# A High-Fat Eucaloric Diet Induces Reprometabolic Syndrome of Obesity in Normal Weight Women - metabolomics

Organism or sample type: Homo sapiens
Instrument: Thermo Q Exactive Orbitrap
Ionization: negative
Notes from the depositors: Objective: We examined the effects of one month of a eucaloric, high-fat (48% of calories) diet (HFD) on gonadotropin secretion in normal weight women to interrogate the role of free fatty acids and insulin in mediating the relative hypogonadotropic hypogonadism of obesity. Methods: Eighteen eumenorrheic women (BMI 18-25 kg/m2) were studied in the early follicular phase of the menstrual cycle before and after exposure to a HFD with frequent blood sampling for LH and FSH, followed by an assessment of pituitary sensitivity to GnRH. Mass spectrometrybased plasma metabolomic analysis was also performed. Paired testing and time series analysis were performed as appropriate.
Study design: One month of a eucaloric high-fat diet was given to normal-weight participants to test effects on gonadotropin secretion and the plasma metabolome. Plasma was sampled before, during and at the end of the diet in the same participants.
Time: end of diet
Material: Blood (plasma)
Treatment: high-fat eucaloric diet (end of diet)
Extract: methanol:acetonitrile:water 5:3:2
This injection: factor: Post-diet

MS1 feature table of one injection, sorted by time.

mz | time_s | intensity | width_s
255.073 | 108 | 4.5e4 | 2
216.089 | 108 | 3.5e4 | 4
156.056 | 108 | 3.5e4 | 3
213.149 | 108 | 2.3e5 | 3
169.159 | 108 | 1.7e5 | 2
138.909 | 108 | 1.2e5 | 7
269.132 | 108 | 1.1e5 | 2
347.226 | 108 | 7.1e4 | 1
219.088 | 108 | 5.0e4 | 4
131.070 | 108 | 4.5e4 | 7
211.170 | 108 | 4.5e4 | 3
285.207 | 108 | 3.7e4 | 2
447.135 | 109 | 3.6e5 | 2
235.101 | 109 | 2.0e5 | 4
159.084 | 109 | 1.3e5 | 3
229.181 | 109 | 1.2e5 | 2
183.175 | 109 | 9.7e4 | 4
277.145 | 109 | 6.1e4 | 2
222.872 | 109 | 4.8e4 | 8
271.192 | 109 | 3.9e4 | 4
157.068 | 109 | 3.5e5 | 5
412.967 | 109 | 1.8e5 | 2
227.165 | 109 | 1.7e5 | 3
206.897 | 109 | 1.0e5 | 7
303.200 | 109 | 9.3e4 | 2
197.191 | 109 | 8.8e4 | 2
158.118 | 109 | 8.5e4 | 2
156.000 | 109 | 7.7e4 | 24
167.107 | 109 | 7.7e4 | 7
116.961 | 109 | 6.7e4 | 7
167.071 | 109 | 4.5e4 | 4
225.186 | 109 | 4.4e4 | 2
123.979 | 109 | 4.3e4 | 6
159.047 | 109 | 4.1e4 | 3
142.982 | 109 | 3.8e4 | 11
297.083 | 109 | 3.3e4 | 1
171.138 | 109 | 3.7e5 | 2
135.970 | 109 | 3.1e5 | 15
237.116 | 109 | 1.6e5 | 4
114.935 | 109 | 1.6e5 | 7
221.085 | 109 | 1.2e5 | 3
156.920 | 109 | 1.2e5 | 6
241.181 | 109 | 1.2e5 | 3
481.281 | 109 | 1.1e5 | 2
127.039 | 109 | 8.3e4 | 16
217.062 | 109 | 8.1e4 | 1
277.034 | 109 | 7.7e4 | 4
193.090 | 109 | 7.1e4 | 4
348.001 | 109 | 5.2e4 | 8
211.206 | 109 | 4.8e4 | 2
119.060 | 109 | 4.6e4 | 7
156.004 | 109 | 3.3e4 | 8
177.095 | 110 | 2.6e5 | 3
93.000 | 110 | 1.8e5 | 8
241.057 | 110 | 1.4e5 | 2
287.063 | 110 | 9.8e4 | 2
269.628 | 110 | 9.7e4 | 2
624.315 | 110 | 8.9e4 | 9
85.028 | 110 | 8.3e4 | 27
196.901 | 110 | 7.3e4 | 3
198.078 | 110 | 7.1e4 | 5
187.051 | 110 | 5.3e4 | 1
256.847 | 110 | 5.1e4 | 5
159.102 | 110 | 4.8e4 | 2
156.066 | 110 | 4.3e4 | 7
125.060 | 110 | 3.4e4 | 2
161.063 | 110 | 1.4e5 | 4
118.917 | 110 | 1.1e5 | 6
293.179 | 110 | 9.2e4 | 2
192.911 | 110 | 7.7e4 | 5
190.050 | 110 | 7.4e4 | 2
112.998 | 110 | 4.5e4 | 2
108.995 | 110 | 3.4e4 | 5
129.054 | 110 | 2.2e5 | 25
195.905 | 110 | 1.9e5 | 6
249.153 | 110 | 1.8e5 | 2
101.023 | 110 | 1.7e5 | 20
380.051 | 110 | 1.4e5 | 4
216.853 | 110 | 1.3e5 | 7
243.197 | 110 | 8.5e4 | 5
329.234 | 110 | 7.1e4 | 4
297.037 | 110 | 6.4e4 | 5
157.061 | 110 | 6.0e4 | 9
379.073 | 110 | 5.3e4 | 2
158.071 | 110 | 5.3e4 | 4
172.040 | 110 | 5.3e4 | 3
257.212 | 110 | 5.0e4 | 3
198.931 | 110 | 4.7e4 | 2
91.002 | 111 | 3.0e5 | 19
87.007 | 111 | 2.7e5 | 19
272.884 | 111 | 7.3e4 | 4
122.023 | 111 | 6.5e4 | 9
190.073 | 111 | 5.0e4 | 7
399.004 | 111 | 4.9e4 | 2
435.992 | 111 | 4.7e4 | 2
200.094 | 111 | 4.5e4 | 5
450.994 | 111 | 4.4e4 | 1
375.053 | 111 | 2.8e5 | 5
163.079 | 111 | 1.7e5 | 4
383.007 | 111 | 1.5e5 | 4
155.082 | 111 | 1.1e5 | 3
255.196 | 111 | 6.4e4 | 5
80.024 | 111 | 5.7e4 | 8
337.055 | 111 | 5.6e4 | 4
107.037 | 111 | 4.7e4 | 6
353.032 | 111 | 2.8e5 | 4
87.044 | 111 | 1.8e5 | 26
329.047 | 111 | 1.6e5 | 6
435.020 | 111 | 1.3e5 | 4
355.029 | 111 | 1.2e5 | 4
269.212 | 111 | 1.2e5 | 10
416.981 | 111 | 1.0e5 | 3
563.076 | 111 | 8.0e4 | 2
343.995 | 111 | 8.0e4 | 14
142.050 | 111 | 7.2e4 | 18
313.239 | 111 | 6.0e4 | 7
263.056 | 111 | 5.4e4 | 5
89.023 | 112 | 3.7e5 | 21
297.135 | 112 | 3.3e5 | 2
281.089 | 112 | 3.2e5 | 4
223.101 | 112 | 3.0e5 | 5
321.027 | 112 | 3.0e5 | 4
343.140 | 112 | 2.8e5 | 2
134.957 | 112 | 2.2e5 | 2
436.988 | 112 | 1.7e5 | 3
276.058 | 112 | 1.5e5 | 5
357.156 | 112 | 1.4e5 | 3
423.027 | 112 | 1.3e5 | 3
434.991 | 112 | 1.3e5 | 4
209.085 | 112 | 1.3e5 | 4
162.019 | 112 | 1.0e5 | 4
174.055 | 112 | 1.0e5 | 3
315.182 | 112 | 1.0e5 | 5
341.001 | 112 | 9.7e4 | 4
369.045 | 112 | 9.0e4 | 4
389.069 | 112 | 8.9e4 | 5
389.015 | 112 | 8.7e4 | 3
378.996 | 112 | 8.1e4 | 5
74.989 | 112 | 5.9e4 | 6
383.061 | 112 | 5.6e4 | 3
136.990 | 112 | 5.3e4 | 9
152.967 | 112 | 2.9e5 | 4
381.048 | 112 | 2.9e5 | 4
425.131 | 112 | 2.7e5 | 3
101.059 | 112 | 2.5e5 | 23
71.012 | 112 | 2.4e5 | 22
128.034 | 112 | 2.2e5 | 24
353.071 | 112 | 2.1e5 | 5
521.119 | 112 | 2.0e5 | 3
71.271 | 112 | 1.9e5 | 4
76.967 | 112 | 1.9e5 | 4
135.044 | 112 | 1.2e5 | 6
482.262 | 112 | 1.1e5 | 3
269.069 | 112 | 9.0e4 | 3
223.046 | 112 | 8.8e4 | 3
289.077 | 112 | 8.3e4 | 3
262.059 | 112 | 7.9e4 | 5
263.133 | 112 | 7.8e4 | 4
249.116 | 112 | 7.1e4 | 4
584.260 | 112 | 6.6e4 | 2
115.006 | 112 | 6.6e4 | 24
303.092 | 112 | 6.2e4 | 2
449.035 | 112 | 5.9e4 | 2
505.233 | 112 | 3.4e5 | 2
276.054 | 112 | 3.3e5 | 4
323.039 | 112 | 1.5e5 | 6
243.071 | 112 | 1.3e5 | 4
116.923 | 112 | 1.2e5 | 9
116.931 | 112 | 1.0e5 | 13
203.056 | 112 | 8.7e4 | 3
282.084 | 112 | 7.2e4 | 3
367.087 | 113 | 1.9e5 | 5
309.062 | 113 | 1.6e5 | 5
537.238 | 113 | 1.5e5 | 2
517.270 | 113 | 1.4e5 | 2
268.072 | 113 | 1.2e5 | 3
324.094 | 113 | 1.2e5 | 4
74.775 | 113 | 1.2e5 | 4
383.193 | 113 | 1.1e5 | 2
489.147 | 113 | 1.1e5 | 3
243.078 | 113 | 1.1e5 | 3
426.999 | 113 | 1.0e5 | 3
289.084 | 113 | 1.0e5 | 4
279.049 | 113 | 9.7e4 | 3
65.141 | 113 | 9.3e4 | 4
304.070 | 113 | 8.9e4 | 4
571.096 | 113 | 8.2e4 | 3
134.024 | 113 | 8.1e4 | 4
79.956 | 113 | 5.6e4 | 2
92.838 | 113 | 5.4e4 | 1
419.284 | 113 | 4.3e4 | 3
303.038 | 113 | 4.0e4 | 4
242.079 | 113 | 3.2e5 | 5
222.066 | 113 | 2.2e5 | 4
215.165 | 113 | 1.9e5 | 4
583.257 | 113 | 1.8e5 | 4
194.988 | 113 | 1.8e5 | 6
184.915 | 113 | 1.7e5 | 9
169.086 | 113 | 8.4e4 | 13
219.041 | 113 | 8.2e4 | 2
303.100 | 113 | 7.3e4 | 3
66.643 | 113 | 5.2e4 | 2
99.044 | 113 | 5.1e4 | 12
108.044 | 113 | 4.4e4 | 2
357.014 | 113 | 2.4e5 | 5
185.154 | 113 | 1.3e5 | 7
87.019 | 113 | 1.2e5 | 17
381.102 | 113 | 1.0e5 | 4
389.237 | 113 | 6.9e4 | 19
321.174 | 114 | 2.1e5 | 2
780.416 | 114 | 2.0e5 | 4
619.289 | 114 | 1.6e5 | 2
116.933 | 114 | 1.1e5 | 13
794.433 | 114 | 1.1e5 | 3
734.412 | 114 | 8.6e4 | 4
113.023 | 114 | 8.6e4 | 19
303.073 | 114 | 7.8e4 | 5
122.974 | 114 | 7.6e4 | 12
203.057 | 114 | 7.3e4 | 2
132.899 | 114 | 7.3e4 | 13
321.211 | 114 | 7.0e4 | 1
103.039 | 114 | 6.4e4 | 28
323.169 | 114 | 6.0e4 | 1
409.236 | 114 | 5.8e4 | 7
156.998 | 114 | 5.8e4 | 18
121.051 | 114 | 4.0e5 | 1
551.254 | 114 | 2.0e5 | 2
118.931 | 114 | 1.9e5 | 17
182.988 | 114 | 1.8e5 | 5
116.932 | 114 | 1.4e5 | 18
166.061 | 114 | 1.3e5 | 3
179.057 | 114 | 1.2e5 | 2
595.290 | 114 | 9.6e4 | 2
193.073 | 114 | 9.4e4 | 2
202.073 | 114 | 9.3e4 | 2
126.030 | 114 | 8.9e4 | 2
112.050 | 114 | 8.6e4 | 3
92.839 | 114 | 8.0e4 | 1
80.024 | 114 | 7.9e4 | 9
141.029 | 114 | 7.4e4 | 3
138.030 | 114 | 7.3e4 | 2
155.045 | 114 | 7.3e4 | 3
120.019 | 114 | 6.9e4 | 3
137.023 | 114 | 6.9e4 | 5
157.061 | 114 | 6.7e4 | 3
173.046 | 114 | 5.7e4 | 3
174.954 | 114 | 5.4e4 | 7
102.018 | 114 | 5.2e4 | 3
141.985 | 114 | 5.2e4 | 9
88.003 | 114 | 5.0e4 | 2
664.348 | 114 | 4.1e4 | 6
225.062 | 114 | 4.0e5 | 2
248.080 | 114 | 2.6e5 | 3
115.039 | 114 | 2.5e5 | 25
297.065 | 114 | 2.5e5 | 4
211.046 | 114 | 2.5e5 | 2
243.160 | 114 | 2.5e5 | 4
116.923 | 114 | 1.5e5 | 12
166.040 | 114 | 1.3e5 | 2
480.310 | 114 | 1.2e5 | 8
612.262 | 114 | 1.1e5 | 7
135.894 | 114 | 1.1e5 | 18
241.039 | 114 | 9.9e4 | 3
595.495 | 114 | 7.3e4 | 10
512.300 | 114 | 6.5e4 | 4
452.279 | 115 | 1.5e5 | 6
622.335 | 115 | 1.5e5 | 8
557.329 | 115 | 1.2e5 | 5
194.103 | 115 | 6.2e4 | 5
196.901 | 115 | 5.6e4 | 4
353.201 | 115 | 3.9e5 | 2
161.046 | 115 | 8.2e4 | 3
119.060 | 115 | 6.0e4 | 3
183.012 | 115 | 5.7e4 | 3
255.160 | 115 | 5.3e4 | 6
137.891 | 115 | 4.8e4 | 2
608.319 | 115 | 2.9e5 | 8
271.228 | 115 | 8.9e4 | 8
113.059 | 115 | 8.6e4 | 21
105.018 | 115 | 8.5e4 | 24
299.260 | 115 | 8.2e4 | 11
166.993 | 115 | 6.1e4 | 8
100.984 | 115 | 4.6e4 | 2
556.326 | 116 | 3.7e5 | 5
136.890 | 116 | 3.4e5 | 17
185.096 | 116 | 3.2e5 | 4
138.018 | 116 | 3.0e5 | 4
172.040 | 116 | 1.9e5 | 2
421.226 | 116 | 1.9e5 | 3
115.919 | 116 | 1.7e5 | 14
397.227 | 116 | 1.7e5 | 2
253.093 | 116 | 1.6e5 | 5
323.190 | 116 | 1.4e5 | 2
223.028 | 116 | 1.3e5 | 3
524.300 | 116 | 9.4e4 | 8
297.244 | 116 | 9.2e4 | 17
92.838 | 116 | 8.7e4 | 6
305.033 | 116 | 8.6e4 | 5
169.065 | 116 | 7.7e4 | 3
155.070 | 116 | 7.4e4 | 10
261.026 | 116 | 6.4e4 | 2
530.303 | 116 | 4.6e4 | 3
305.216 | 116 | 1.7e5 | 3
165.091 | 116 | 1.6e5 | 6
229.087 | 116 | 1.3e5 | 3
313.115 | 116 | 1.2e5 | 6
156.066 | 116 | 1.1e5 | 4
441.253 | 116 | 8.2e4 | 1
361.062 | 116 | 7.7e4 | 3
136.039 | 116 | 6.1e4 | 4
277.148 | 116 | 4.9e4 | 2
151.039 | 116 | 1.1e5 | 3
329.197 | 116 | 5.4e4 | 4
305.180 | 117 | 6.4e4 | 8
367.216 | 117 | 6.2e4 | 2
721.399 | 117 | 5.9e4 | 2
556.352 | 117 | 1.6e5 | 7
112.986 | 117 | 4.2e4 | 2
337.206 | 117 | 2.2e5 | 2
407.208 | 117 | 2.0e5 | 2
303.200 | 117 | 1.9e5 | 3
201.149 | 117 | 1.6e5 | 5
172.062 | 117 | 1.2e5 | 4
653.302 | 117 | 8.5e4 | 1
405.192 | 117 | 7.7e4 | 1
183.102 | 117 | 6.8e4 | 7
238.097 | 117 | 6.0e4 | 4
203.046 | 117 | 6.0e4 | 2
157.068 | 117 | 5.2e4 | 5
108.005 | 117 | 5.1e4 | 3
850.524 | 117 | 4.3e4 | 1
297.120 | 118 | 3.4e5 | 6
162.099 | 118 | 2.2e5 | 5
307.195 | 118 | 1.6e5 | 3
500.279 | 118 | 1.4e5 | 13
284.104 | 118 | 9.3e4 | 3
251.113 | 118 | 5.6e4 | 4
205.107 | 118 | 5.4e4 | 4
524.336 | 118 | 4.9e4 | 3
650.368 | 118 | 4.8e4 | 6
311.187 | 118 | 4.7e4 | 2
623.338 | 118 | 4.3e4 | 4
150.001 | 118 | 3.3e5 | 2
885.551 | 118 | 1.9e5 | 13
761.582 | 118 | 1.7e5 | 8
419.247 | 118 | 1.2e5 | 10
804.576 | 118 | 1.0e5 | 25
808.514 | 118 | 1.0e5 | 7
588.331 | 118 | 9.8e4 | 5
602.347 | 118 | 9.6e4 | 7
666.399 | 118 | 7.2e4 | 12
375.258 | 118 | 6.7e4 | 12
225.113 | 118 | 5.6e4 | 7
723.518 | 118 | 5.3e4 | 2
125.023 | 118 | 5.2e4 | 8
806.498 | 118 | 5.1e4 | 6
87.839 | 118 | 3.5e4 | 3
92.727 | 118 | 3.2e5 | 8
856.512 | 118 | 2.8e5 | 10
208.105 | 118 | 2.6e5 | 6
778.561 | 118 | 2.5e5 | 19
199.133 | 118 | 1.9e5 | 4
760.514 | 118 | 1.6e5 | 7
92.839 | 118 | 1.6e5 | 7
832.514 | 118 | 1.2e5 | 7
92.726 | 118 | 1.2e5 | 7
433.263 | 118 | 8.6e4 | 12
381.232 | 118 | 8.5e4 | 2
636.351 | 118 | 7.5e4 | 12
295.086 | 118 | 6.4e4 | 4
353.217 | 118 | 5.8e4 | 3
581.330 | 118 | 4.6e4 | 3
784.514 | 118 | 4.3e4 | 2
92.950 | 118 | 4.0e4 | 5
850.561 | 118 | 3.5e4 | 3
802.561 | 119 | 2.4e5 | 24
747.567 | 119 | 1.8e5 | 13
604.363 | 119 | 9.0e4 | 5
828.577 | 119 | 6.4e4 | 16
425.258 | 119 | 5.3e4 | 1
321.211 | 119 | 1.4e5 | 2
524.279 | 119 | 1.2e5 | 15
590.348 | 119 | 1.1e5 | 5
343.071 | 119 | 6.9e4 | 8
294.179 | 119 | 6.8e4 | 3
419.230 | 119 | 6.4e4 | 6
734.498 | 119 | 4.7e4 | 3
805.580 | 119 | 4.3e4 | 4
420.251 | 119 | 4.0e4 | 3
501.282 | 119 | 3.7e4 | 5
632.319 | 119 | 1.8e5 | 5
580.327 | 119 | 1.6e5 | 4
152.034 | 119 | 1.6e5 | 2
277.145 | 119 | 1.4e5 | 2
504.310 | 119 | 7.9e4 | 4
351.221 | 119 | 7.4e4 | 2
162.055 | 119 | 6.6e4 | 2
506.325 | 119 | 6.2e4 | 11
357.087 | 119 | 5.2e4 | 5
483.246 | 119 | 5.1e4 | 4
